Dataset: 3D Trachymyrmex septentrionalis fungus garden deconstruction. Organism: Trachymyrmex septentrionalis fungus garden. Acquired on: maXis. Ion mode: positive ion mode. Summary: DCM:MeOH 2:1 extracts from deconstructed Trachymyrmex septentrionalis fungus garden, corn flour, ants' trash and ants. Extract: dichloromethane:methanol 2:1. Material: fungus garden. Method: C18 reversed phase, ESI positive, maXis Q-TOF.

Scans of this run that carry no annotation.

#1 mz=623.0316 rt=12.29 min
540.0071 <100> 623.0319 <88> 477.9856 <44> 558.0175 <33> 393.9720 <24> 475.9937 <23> 413.9732 <22> 541.0091 <18> 455.9899 <16> 331.9541 <15> 415.9742 <11> 351.9572 <10> 216.9223 <9> 395.9706 <8> 457.9812 <7> 478.9861 <7> 247.9341 <6> 353.9538 <5> 212.9140 <5> 226.9520 <5> 559.0134 <5> 349.9592 <5> 290.9319 <5> 158.9639 <5> 602.0266 <4> 269.9425 <4> 248.9827 <4> 287.9464 <4>

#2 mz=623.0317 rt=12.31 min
623.0326 <100> 540.0056 <99> 477.9875 <38> 558.0181 <32> 393.9696 <21> 455.9883 <16> 475.9944 <16> 413.9797 <14> 331.9535 <13> 541.0093 <11> 289.9392 <9> 415.9735 <8> 226.9504 <8> 333.9476 <6> 457.9858 <6> 353.9542 <6> 395.9615 <5> 351.9651 <5> 287.9522 <5> 559.0143 <5> 269.9374 <4> 478.9951 <4> 391.9763 <4> 290.9294 <4> 292.9299 <4> 329.9569 <4> 373.9692 <4> 168.0023 <4>

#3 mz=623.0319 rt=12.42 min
540.0055 <100> 623.0323 <93> 477.9892 <42> 558.0164 <30> 475.9927 <21> 393.9713 <20> 413.9770 <16> 415.9702 <15> 455.9867 <15> 541.0092 <12> 331.9517 <12> 351.9611 <8> 457.9824 <7> 289.9415 <6> 373.9645 <5> 287.9483 <5> 353.9563 <5> 333.9490 <5> 290.9265 <5> 478.9853 <4> 329.9586 <4> 559.0192 <4> 411.9828 <4> 269.9406 <4> 125.9927 <4> 391.9751 <4> 291.9377 <3> 204.9749 <3>

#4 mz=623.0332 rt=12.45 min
540.0063 <100> 623.0325 <92> 477.9905 <39> 558.0175 <33> 393.9691 <24> 475.9937 <21> 455.9879 <18> 413.9774 <14> 541.0087 <13> 331.9551 <12> 415.9715 <12> 351.9605 <8> 457.9816 <8> 289.9423 <6> 269.9371 <6> 478.9837 <5> 353.9549 <5> 329.9581 <5> 373.9624 <4> 311.9449 <4> 291.9408 <4> 559.0187 <4> 414.9641 <4> 333.9501 <4> 290.9273 <4> 416.9627 <4> 602.0240 <4> 395.9670 <3>

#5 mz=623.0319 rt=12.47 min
540.0068 <100> 623.0323 <99> 477.9901 <36> 558.0188 <35> 393.9708 <23> 475.9927 <20> 455.9890 <18> 413.9749 <17> 415.9726 <15> 541.0095 <13> 331.9535 <10> 351.9591 <10> 457.9822 <7> 289.9407 <6> 269.9380 <6> 395.9674 <6> 353.9582 <5> 333.9493 <5> 478.9862 <5> 373.9638 <5> 287.9478 <5> 352.9412 <4> 290.9266 <4> 559.0198 <4> 329.9570 <4> 309.9523 <3>

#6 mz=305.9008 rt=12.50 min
226.8926 <100> 254.8874 <24> 224.8996 <24> 202.8705 <17> 190.8681 <15> 215.9017 <14> 217.8777 <14> 213.8803 <11> 240.8728 <10> 115.9837 <9> 225.9079 <8> 185.8946 <8> 98.9815 <8> 208.8758 <7> 241.8732 <7> 169.9003 <7> 186.1029 <7> 198.8974 <7> 253.8788 <7> 176.8893 <6> 181.0535 <6> 189.8522 <6> 199.8818 <6> 223.8892 <6> 244.9228 <6> 247.9191 <6> 271.8654 <6> 150.9775 <6>

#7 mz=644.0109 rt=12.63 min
644.0114 <100> 602.0275 <33> 622.0423 <14> 268.9502 <10> 603.0262 <8> 553.4669 <8> 269.8837 <7> 174.9004 <7> 480.9740 <7> 266.9120 <7> 250.9374 <7> 401.7457 <7> 474.8215 <6> 504.9377 <6> 312.9414 <6> 534.6411 <6> 181.0128 <6> 248.9018 <6> 584.9394 <6> 312.8448 <6> 395.9666 <6> 583.0249 <6> 582.0098 <5> 274.8256 <5> 391.9702 <5> 333.8490 <5> 464.8843 <5> 564.7156 <5>

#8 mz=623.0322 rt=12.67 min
540.0052 <100> 623.0309 <92> 477.9886 <39> 558.0167 <36> 393.9698 <24> 475.9923 <24> 455.9864 <19> 413.9760 <15> 415.9722 <15> 331.9529 <13> 541.0080 <12> 351.9590 <8> 289.9427 <8> 457.9810 <6> 478.9877 <5> 287.9471 <4> 269.9368 <4> 333.9485 <4> 309.9515 <4> 353.9552 <4> 290.9254 <4> 274.9316 <4> 373.9628 <4> 329.9567 <4> 395.9657 <4> 291.9382 <4> 125.9924 <3> 391.9729 <3>

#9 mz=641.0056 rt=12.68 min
602.0258 <100> 603.0355 <28> 250.9426 <20> 622.0378 <15> 393.9699 <14> 266.9030 <11> 563.0057 <9> 513.0145 <8> 479.1353 <8> 376.8727 <8> 469.1759 <8> 226.1113 <8> 352.9443 <7> 342.8883 <7> 594.0574 <7> 562.2025 <7> 578.1227 <7> 544.8293 <6> 337.8984 <6> 454.0000 <6> 519.0174 <6> 525.8515 <6> 381.1761 <6> 457.9868 <6> 527.8481 <6> 631.0064 <6> 479.9797 <6>

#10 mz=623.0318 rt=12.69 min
540.0060 <100> 623.0325 <92> 477.9890 <38> 558.0173 <30> 393.9702 <23> 475.9938 <23> 455.9865 <21> 413.9766 <14> 415.9720 <14> 331.9530 <12> 541.0075 <11> 351.9596 <10> 289.9422 <7> 457.9826 <6> 353.9568 <6> 287.9490 <5> 329.9594 <5> 269.9367 <4> 290.9258 <4> 478.9890 <4> 291.9391 <4> 333.9505 <4> 395.9686 <4> 559.0187 <4> 373.9616 <4> 311.9491 <4> 274.9316 <4>

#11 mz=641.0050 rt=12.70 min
602.0235 <100> 250.9360 <12> 622.0240 <10> 562.0146 <9> 601.9409 <9> 539.9992 <9> 603.0175 <9> 621.9816 <9> 222.0411 <8> 582.0303 <8> 533.9720 <8> 559.7089 <8> 577.3607 <8> 608.9234 <8> 641.0131 <7> 496.6649 <7> 637.9662 <6> 554.2861 <6> 495.9024 <6> 519.9995 <6> 209.9734 <6> 319.0511 <6>

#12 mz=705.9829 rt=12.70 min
644.0145 <100> 705.9760 <28> 602.0249 <22> 622.0407 <14> 685.9777 <13> 645.0080 <12> 229.1357 <7> 582.0106 <7> 517.9982 <6> 432.9686 <6> 310.8960 <6> 540.2648 <6> 683.8803 <6> 697.6248 <6> 301.0591 <6> 464.8063 <6> 250.9345 <6> 553.6110 <6> 260.9297 <5> 284.9084 <5> 244.9153 <5> 541.7313 <5> 343.7924 <5> 497.1585 <5> 495.1570 <5>

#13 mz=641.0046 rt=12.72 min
602.0234 <100> 640.9966 <22> 603.0358 <18> 582.0236 <11> 123.9958 <9> 540.0157 <8> 622.0419 <8> 443.3941 <8> 499.7009 <7> 156.9990 <7> 583.1462 <7> 604.2743 <6> 512.7794 <6> 529.8039 <6> 540.8447 <6> 477.4923 <6> 517.9947 <6> 562.0221 <6> 554.8062 <6> 248.8955 <5> 637.9826 <5> 468.8292 <5> 511.8123 <5> 538.0034 <5> 601.8228 <5> 508.7621 <5>

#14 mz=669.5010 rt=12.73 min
622.0344 <100> 602.0252 <40> 540.0034 <23> 623.0388 <17> 582.0166 <12> 250.9415 <10> 558.0094 <10> 603.0295 <9> 280.9926 <8> 657.9712 <7> 350.9047 <7> 344.8603 <7> 149.0519 <6> 364.8649 <6> 203.9693 <6> 286.9446 <6> 551.9601 <5> 621.9229 <5> 245.9326 <5> 591.7799 <5> 624.0363 <5> 290.9968 <5> 334.0417 <5> 542.1531 <5> 590.7267 <5> 625.0338 <5> 278.9831 <5> 404.8981 <5>

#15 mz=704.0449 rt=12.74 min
644.0123 <100> 602.0192 <28> 622.0238 <20> 645.0001 <18> 582.0190 <13> 685.9718 <9> 623.0306 <8> 316.9902 <7> 601.9492 <7> 455.9884 <7> 525.5340 <7> 661.8647 <7> 647.7103 <6> 393.9784 <6> 678.6032 <6> 133.9715 <6> 480.7022 <6> 448.8450 <6> 301.1453 <6> 554.2796 <5> 404.8122 <5> 601.8385 <5> 291.9784 <5> 482.0774 <5> 689.9627 <5> 454.7365 <5> 573.1069 <5> 621.9371 <5>

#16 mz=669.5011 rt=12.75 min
622.0297 <100> 602.0233 <36> 641.5095 <11> 623.0159 <11> 641.0045 <9> 540.0044 <9> 254.9229 <6> 219.0539 <6> 432.9822 <6> 603.0468 <6> 514.7582 <6> 648.9832 <5> 520.1298 <5> 353.2166 <5> 506.9156 <5> 621.9294 <5> 588.9706 <5> 534.8579 <5> 578.3312 <5> 582.0446 <5> 441.1137 <5> 461.1394 <4> 396.2612 <4> 250.9365 <4> 266.9000 <4> 547.8491 <4> 512.6697 <4> 581.3430 <4>

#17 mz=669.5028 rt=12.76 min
622.0273 <100> 602.0262 <43> 603.0140 <12> 520.0013 <12> 623.0277 <9> 582.0064 <9> 248.9812 <8> 540.0087 <7> 541.0114 <6> 191.9824 <6> 492.3303 <6> 476.0039 <6> 393.9665 <5> 555.1777 <5> 641.0011 <5> 609.2867 <5> 455.9854 <5> 289.9461 <5> 433.9317 <5> 628.9926 <5> 178.0096 <4> 440.8404 <4> 532.4577 <4> 395.8607 <4> 529.3771 <4> 414.9434 <4> 657.9471 <4> 250.9401 <4>

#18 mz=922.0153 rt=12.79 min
922.0182 <100> 622.0364 <30> 705.9775 <8> 623.0499 <8> 334.1401 <7> 587.2413 <6> 616.2321 <6> 602.0483 <6> 772.3152 <6> 551.9959 <5> 550.8734 <5> 700.7005 <5> 810.7120 <5> 644.0240 <5> 920.4040 <5>

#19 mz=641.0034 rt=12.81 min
602.0244 <100> 603.0310 <14> 622.0209 <12> 641.0005 <12> 540.0086 <10> 582.0144 <8> 518.0182 <6> 562.0140 <6> 542.0186 <5> 599.9550 <4> 637.9692 <4> 477.9843 <4> 604.0228 <4> 538.0171 <4> 562.3564 <3> 619.9562 <3> 521.6901 <3> 347.0206 <3> 490.2582 <3> 494.9228 <3> 216.9540 <3> 336.9460 <3> 413.9796 <3> 455.9846 <3> 295.9435 <3> 601.9446 <3> 638.2227 <3> 339.9930 <3>

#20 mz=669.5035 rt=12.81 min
622.0259 <100> 602.0209 <63> 623.0387 <16> 540.0024 <14> 640.9990 <13> 520.0123 <8> 477.9875 <7> 559.2960 <7> 457.9883 <6> 641.5010 <6> 289.9439 <5> 494.7433 <5> 603.0306 <5> 643.9968 <5> 382.3644 <5> 606.7070 <4> 232.9229 <4> 546.8226 <4> 537.7245 <4> 460.3160 <4> 497.7888 <4> 628.9976 <4> 330.9920 <4> 336.8042 <4> 650.0237 <4> 307.2388 <4> 659.0176 <4> 624.0508 <4>

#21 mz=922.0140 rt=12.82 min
922.0171 <100> 622.0245 <22> 623.0239 <11> 656.0684 <7> 525.2757 <7> 475.9467 <7> 702.8723 <7> 570.2158 <7> 569.2009 <6> 301.0995 <6> 310.9002 <6> 259.9565 <5> 529.0866 <5> 774.6777 <5> 837.8604 <5> 464.1511 <5> 860.6285 <5> 303.1680 <5> 608.7313 <5>

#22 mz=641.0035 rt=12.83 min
602.0231 <100> 603.0289 <18> 582.0236 <12> 640.9939 <8> 517.9960 <7> 622.0322 <6> 540.0015 <6> 562.0027 <5> 631.5034 <3> 552.0140 <3> 539.9636 <3> 337.1969 <3> 623.0279 <3> 500.0105 <3> 531.0647 <3> 240.9545 <3> 287.0972 <2> 603.9990 <2> 619.9612 <2> 194.9440 <2> 316.9468 <2> 542.0082 <2> 531.7893 <2> 601.9382 <2> 478.9950 <2> 585.0103 <2>

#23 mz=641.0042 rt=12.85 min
602.0229 <100> 641.0028 <12> 603.0240 <8> 539.9990 <8> 582.0115 <7> 562.0156 <6> 622.0352 <6> 393.9798 <5> 637.9908 <5> 623.0174 <5> 456.0043 <4> 478.9807 <4> 477.9903 <4> 555.8120 <4> 539.0069 <3> 519.0018 <3> 413.9913 <3> 125.9901 <3> 458.0125 <3> 163.0111 <3> 455.9494 <3> 204.9711 <3> 571.7377 <3> 617.9631 <2> 316.8889 <2>

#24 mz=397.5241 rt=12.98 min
133.9705 <100> 115.9605 <33> 151.9835 <26> 149.9844 <13> 113.9615 <12> 355.2172 <11> 373.9580 <10> 203.9635 <8> 331.9564 <8> 131.9734 <8> 337.2070 <7> 175.9811 <7> 256.9191 <7> 316.9487 <7> 274.9693 <6> 150.9849 <6> 375.9539 <6> 225.9753 <6> 239.9545 <6> 297.9944 <6> 242.8611 <6> 256.8887 <6> 289.1717 <6> 331.2104 <6> 193.9919 <5> 268.9279 <5> 270.9369 <5> 333.9718 <5>

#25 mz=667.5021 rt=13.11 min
622.0269 <100> 623.0347 <19> 540.0052 <19> 602.0161 <18> 375.8573 <6> 601.3885 <6> 415.9701 <5> 621.9599 <5> 208.9894 <5> 289.9377 <4> 558.9094 <4>

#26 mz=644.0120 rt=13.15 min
644.0106 <100> 602.0285 <56> 603.0186 <19> 582.0118 <10> 639.9733 <7> 455.9892 <7> 393.9612 <6> 371.9730 <6> 583.0157 <6> 540.0024 <6> 640.9930 <6> 538.0116 <6> 562.0128 <6> 619.9774 <6> 638.9320 <5> 518.0249 <5> 248.9734 <5> 288.9353 <5> 548.1440 <5> 599.9586 <4> 453.9991 <4> 267.0654 <4> 517.9967 <4> 121.9992 <4> 435.9922 <4> 148.9655 <4> 207.9525 <4> 521.9571 <4>

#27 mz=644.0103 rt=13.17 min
602.0220 <100> 644.0131 <93> 582.0286 <24> 603.0270 <24> 540.0131 <17> 518.0094 <12> 455.9994 <9> 332.9258 <9> 561.9973 <9> 351.9766 <9> 637.9779 <9> 393.9801 <8> 538.0128 <8> 639.9624 <8> 562.8998 <7> 155.9724 <7> 617.9494 <7> 339.2148 <7> 472.9602 <7> 435.9798 <7> 563.0271 <7> 619.9611 <7> 113.9509 <7> 423.7151 <7> 432.9866 <7> 126.9973 <7> 439.9721 <6> 396.0741 <6>

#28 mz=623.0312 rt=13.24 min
540.0055 <100> 623.0321 <96> 477.9891 <41> 558.0169 <35> 475.9923 <26> 393.9706 <25> 455.9861 <21> 413.9758 <17> 415.9710 <14> 541.0094 <12> 331.9535 <12> 289.9437 <8> 351.9601 <7> 457.9829 <6> 269.9369 <5> 395.9657 <5> 373.9646 <5> 290.9287 <5> 287.9484 <4> 329.9577 <4> 353.9564 <4> 478.9846 <4> 333.9480 <4> 291.9392 <4> 559.0192 <4> 349.9643 <4> 292.9247 <3> 311.9460 <3>

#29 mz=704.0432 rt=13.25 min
644.0079 <100> 602.0206 <27> 685.9838 <12> 603.0206 <10> 643.9586 <10> 582.0143 <9> 337.2045 <8> 622.0336 <7> 686.0223 <7> 644.9919 <6> 640.9921 <5> 538.0082 <5> 138.9974 <5> 444.9099 <5>

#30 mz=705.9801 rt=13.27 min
644.0123 <100> 705.9764 <44> 602.0283 <25> 622.0426 <16> 645.0121 <15> 582.0170 <15> 646.0060 <6> 602.9385 <6> 685.9682 <6> 509.9482 <5> 518.0102 <5> 102.9718 <5> 125.9913 <5> 313.2242 <4>

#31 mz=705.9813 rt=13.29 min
644.0087 <100> 705.9825 <54> 602.0226 <36> 645.0146 <17> 582.0244 <12> 603.0179 <11> 583.0334 <9> 685.9906 <6> 344.0945 <6> 562.0160 <6> 335.1772 <5> 490.9521 <5> 657.9702 <5> 395.8946 <5> 617.9639 <5> 205.0326 <5> 604.0351 <5>

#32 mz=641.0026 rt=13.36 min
602.0206 <100> 603.0198 <16> 640.9967 <10> 601.9678 <6> 539.0262 <6> 475.9809 <5> 399.1442 <5> 455.9998 <4> 280.9832 <4> 637.9755 <4> 582.0230 <4> 398.9586 <4> 256.9370 <4> 382.8382 <4> 619.9457 <4> 630.9984 <3>

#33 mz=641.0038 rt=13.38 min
602.0207 <100> 640.9963 <15> 603.0244 <10> 539.9954 <9> 510.3887 <5> 582.0210 <5> 562.0014 <5> 290.9885 <5> 317.9309 <5> 604.0345 <4> 623.0356 <4> 583.0151 <4> 519.9860 <4> 567.7592 <4> 399.8259 <4>

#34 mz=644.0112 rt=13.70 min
644.0084 <100> 602.0256 <63> 603.0275 <16> 455.9952 <10> 582.0358 <8> 639.9775 <6> 562.0188 <6> 371.9783 <5> 518.0073 <5> 370.9747 <5> 351.9609 <5> 477.9901 <5> 637.9785 <5> 601.9513 <4> 635.9730 <4> 410.6782 <4> 638.0330 <4> 540.0161 <4> 640.9705 <4> 331.9474 <4> 373.9652 <3> 409.9590 <3> 342.1992 <3>

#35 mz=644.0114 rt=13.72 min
644.0091 <100> 602.0234 <95> 582.0182 <13> 603.0399 <11> 455.8154 <7> 280.9817 <6> 520.0118 <6> 637.9694 <6> 149.0886 <5> 476.0058 <5> 638.0002 <5> 337.8401 <5> 363.1970 <5> 539.9910 <5> 338.2099 <5> 359.0557 <5> 477.9895 <5> 468.1177 <4> 485.9313 <4> 561.9970 <4> 267.9456 <4> 313.2068 <4>

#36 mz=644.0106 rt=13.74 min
644.0087 <100> 602.0200 <95> 518.0004 <18> 582.0138 <18> 603.0272 <13> 538.0085 <10> 539.9998 <9> 455.9924 <9> 637.9715 <8> 393.9694 <8> 583.0253 <7> 638.9990 <6> 639.9722 <6> 468.9441 <6> 597.9575 <6> 454.9765 <5> 248.9603 <5> 461.7993 <5> 622.0322 <5> 330.0018 <5> 281.0693 <5> 248.0025 <5> 268.9142 <5>

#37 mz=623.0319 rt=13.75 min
623.0325 <100> 540.0061 <95> 477.9890 <37> 558.0175 <34> 393.9710 <22> 455.9861 <20> 475.9945 <19> 413.9756 <15> 541.0086 <15> 415.9720 <13> 331.9526 <12> 351.9600 <8> 289.9442 <7> 457.9862 <5> 373.9631 <5> 395.9673 <5> 291.9375 <4> 478.9820 <4> 559.0213 <4> 353.9554 <4> 311.9479 <4> 287.9510 <4>

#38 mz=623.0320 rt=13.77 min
623.0322 <100> 540.0061 <98> 477.9897 <41> 558.0155 <34> 475.9931 <25> 393.9698 <25> 455.9862 <21> 415.9712 <16> 413.9759 <13> 541.0084 <13> 331.9536 <10> 351.9606 <9> 289.9433 <7> 457.9819 <6> 353.9533 <5> 478.9848 <5> 290.9275 <5> 559.0198 <4> 373.9623 <4> 333.9493 <4> 291.9378 <4> 329.9560 <4> 287.9477 <4> 395.9649 <4>

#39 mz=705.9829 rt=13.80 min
644.0104 <100> 705.9818 <68> 602.0305 <40> 685.9755 <14> 582.0197 <13> 645.0001 <7> 622.0139 <7> 570.9849 <6> 560.8442 <6> 485.9552 <5> 535.9845 <5> 212.9150 <5> 455.9806 <5> 433.9662 <5>

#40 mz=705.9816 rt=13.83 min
644.0107 <100> 602.0234 <52> 705.9825 <31> 645.0203 <25> 622.0323 <11> 686.0090 <11> 540.0124 <10> 645.9878 <9> 657.9731 <8> 236.1690 <7> 641.0249 <7> 125.9908 <6> 603.0266 <6> 687.0240 <6> 539.0126 <6> 201.9704 <6> 327.1503 <6> 643.9185 <5> 423.3175 <5> 628.7324 <5> 393.9528 <5>

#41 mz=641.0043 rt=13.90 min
602.0220 <100> 603.0256 <19> 582.0189 <11> 640.9958 <8> 540.0010 <7> 477.9844 <7> 455.9950 <7> 562.0179 <5> 393.9694 <5> 475.9858 <4> 622.0560 <4> 619.9498 <4> 339.0011 <4> 568.6853 <4> 601.8422 <4> 250.9153 <4> 142.0172 <3> 516.7482 <3> 604.0267 <3> 265.1330 <3> 517.9988 <3> 602.9778 <3>

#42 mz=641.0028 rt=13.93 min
602.0236 <100> 603.0251 <24> 641.0005 <10> 517.9852 <10> 537.9942 <7> 337.1992 <5> 540.0084 <5> 311.9963 <4> 435.9740 <4> 582.0073 <4> 364.1477 <4> 543.1708 <4> 602.9290 <4> 475.9941 <4> 573.0334 <4> 125.9922 <4> 583.9919 <4>

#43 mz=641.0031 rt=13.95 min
602.0188 <100> 603.0284 <14> 640.9979 <9> 518.0067 <8> 582.0215 <5> 604.0250 <4> 555.7305 <4> 631.0048 <3> 367.7821 <3> 519.9776 <3> 477.9829 <3> 622.0488 <3> 521.8103 <3> 611.1392 <3> 317.1009 <3> 131.9886 <3> 270.9437 <3> 301.9566 <3> 365.8133 <3> 623.1464 <3>

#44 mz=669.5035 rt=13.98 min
622.0264 <100> 602.0206 <31> 623.0198 <14> 582.0035 <9> 655.9146 <7> 250.9985 <7> 413.9958 <7> 395.1418 <6> 519.9996 <6> 539.9982 <6> 603.0141 <6> 465.8954 <6> 382.9644 <6> 412.8683 <6> 395.9911 <5>
